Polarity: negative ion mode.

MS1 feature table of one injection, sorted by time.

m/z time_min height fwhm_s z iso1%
331.043 7.24 2.6e5 10 1 20
288.976 7.24 2.1e5 10 - -
315.059 7.24 1.6e5 7 - -
441.070 7.24 1.4e5 15 - -
492.104 7.24 4.3e4 25 - -
117.019 7.25 5.2e5 10 - -
223.046 7.25 4.5e5 10 - -
71.014 7.25 3.3e5 9 - -
127.004 7.25 3.0e5 19 - -
189.041 7.25 2.9e5 12 - -
333.059 7.25 2.3e5 6 - -
277.057 7.25 1.9e5 13 - -
503.080 7.25 1.8e5 8 1 43
345.047 7.25 1.7e5 12 - -
178.044 7.25 1.6e5 108 - -
176.020 7.25 1.3e5 60 - -
346.060 7.25 1.2e5 16 - -
367.053 7.25 1.1e5 16 - -
161.046 7.25 9.3e4 13 - -
901.140 7.25 9.1e4 18 - -
335.063 7.25 8.7e4 9 - -
273.026 7.25 8.2e4 9 - -
333.047 7.25 8.2e4 10 - -
158.023 7.25 7.4e4 10 - -
669.097 7.25 7.3e4 20 - -
403.071 7.25 7.3e4 13 - -
287.041 7.25 6.7e4 19 - -
128.983 7.25 6.0e4 33 - -
382.053 7.25 5.6e4 16 - -
330.065 7.25 5.3e4 13 - -
70.030 7.25 4.9e4 6 - -
465.106 7.25 4.8e4 12 - -
494.105 7.25 4.3e4 10 - -
900.144 7.25 4.1e4 10 - -
219.015 7.27 1.6e5 19 - -
365.054 7.27 1.2e5 9 - -
304.068 7.30 4.1e5 10 - -
537.073 7.30 2.5e5 12 1 22
321.065 7.30 2.2e5 15 1 11
221.067 7.30 2.1e5 16 - -
